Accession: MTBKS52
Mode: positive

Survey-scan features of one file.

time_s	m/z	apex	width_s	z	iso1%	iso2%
1026	492.455	3.0e1	5	-	-	-
1026	544.486	2.8e1	5	-	-	-
1026	570.469	2.8e1	8	-	-	-
1026	466.423	2.6e1	5	-	-	-
1026	471.334	1.9e1	15	-	-	-
1026	623.623	6.2e1	18	-	-	-
1026	702.674	5.3e1	7	-	-	-
1026	498.500	3.9e1	7	-	-	-
1026	696.621	3.1e1	7	-	-	-
1026	707.717	2.3e1	4	-	-	-
1026	143.065	2.0e1	3	-	-	-
1026	516.446	1.7e1	6	-	-	-
1027	570.592	6.0e1	7	-	-	-
1027	583.586	5.5e1	17	-	-	-
1027	645.608	4.7e1	5	-	-	-
1027	520.475	4.5e1	5	-	-	-
1027	523.486	4.2e1	5	-	-	-
1027	542.561	3.4e1	3	-	-	-
1027	687.657	3.1e1	4	-	-	-
1027	478.433	2.5e1	3	-	-	-
1027	495.463	2.4e1	4	-	-	-
1027	557.578	2.2e1	6	-	-	-
1027	605.905	1.8e1	4	-	-	-
1027	401.936	2.7e1	6	-	-	-
1027	500.526	2.5e1	3	-	-	-
1027	556.457	2.4e1	3	-	-	-
1027	906.833	1.9e1	3	-	-	-
1028	665.668	4.8e1	5	-	-	-
1028	718.708	4.5e1	5	-	-	-
1028	716.699	4.5e1	5	-	-	-
1028	675.643	4.1e1	6	-	-	-
1028	535.495	3.9e1	14	-	-	-
1028	482.465	3.6e1	16	-	-	-
1028	186.144	2.2e1	4	-	-	-
1028	672.638	6.1e1	11	1	60	-
1028	603.555	5.9e1	24	-	-	-
1028	704.694	5.5e1	21	-	-	-
1028	680.685	5.5e1	6	-	-	-
1028	600.535	5.4e1	14	-	-	-
1028	509.484	3.5e1	4	-	-	-
1028	619.445	3.4e1	5	-	-	-
1028	584.506	2.2e1	4	-	-	-
1028	1042.794	1.5e1	5	-	-	-
1028	107.965	1.3e1	6	-	-	-
1029	567.557	6.3e1	8	-	-	-
1029	563.526	5.5e1	12	-	-	-
1029	496.478	5.5e1	8	-	-	-
1029	561.497	4.7e1	9	-	-	-
1029	494.467	4.3e1	5	-	-	-
1029	701.668	3.6e1	4	-	-	-
1029	545.477	3.0e1	5	-	-	-
1029	760.753	2.2e1	8	-	-	-
1029	528.555	2.1e1	3	-	-	-
1029	464.420	1.6e1	4	-	-	-
1029	413.272	6.0e1	3	-	-	-
1029	577.544	5.9e1	23	-	-	-
1029	657.598	3.9e1	10	-	-	-
1029	506.461	3.7e1	6	1	54	-
1029	129.986	3.2e1	23	-	-	-
1029	744.723	3.0e1	5	-	-	-
1029	521.483	2.8e1	10	-	-	-
1029	519.468	1.9e1	5	-	-	-
1030	619.589	6.2e1	5	-	-	-
1030	688.667	6.1e1	6	-	-	-
1030	670.616	5.7e1	7	-	-	-
1030	532.476	4.5e1	4	-	-	-
1030	601.534	4.5e1	9	-	-	-
1030	494.456	4.4e1	6	-	-	-
1030	639.639	4.4e1	13	-	-	-
1030	469.923	3.6e1	3	-	-	-
1030	742.716	3.1e1	8	-	-	-
1030	712.647	3.0e1	6	-	-	-
1030	518.470	2.7e1	2	-	-	-
1030	513.513	2.3e1	8	-	-	-
1030	1006.753	1.6e1	6	-	-	-
1030	605.573	6.0e1	8	-	-	-
1030	591.559	5.8e1	17	-	-	-
1030	146.980	4.7e1	27	-	-	-
1030	748.742	3.0e1	5	-	-	-
1030	736.741	2.2e1	5	-	-	-
1030	754.695	2.1e1	4	-	-	-
1030	751.760	1.4e1	4	-	-	-
1030	217.106	1.4e1	5	-	-	-
1031	637.640	5.3e1	9	-	-	-
1031	520.480	5.3e1	37	-	-	-
1031	569.577	4.4e1	13	-	-	-
1031	584.605	4.2e1	5	-	-	-
1031	525.510	4.1e1	12	-	-	-
1031	341.264	2.3e1	3	-	-	-
1032	635.623	6.4e1	4	-	-	-
1032	508.475	5.4e1	9	-	-	-
1032	492.455	2.6e1	4	-	-	-
1032	711.659	2.0e1	4	-	-	-
1032	556.568	4.4e1	5	-	-	-
1032	598.611	4.3e1	7	-	-	-
1032	716.688	4.2e1	4	-	-	-
1032	547.499	3.6e1	5	-	-	-
1032	787.836	2.2e1	5	-	-	-
1032	243.935	1.8e1	5	-	-	-
1033	631.589	5.2e1	18	-	-	-
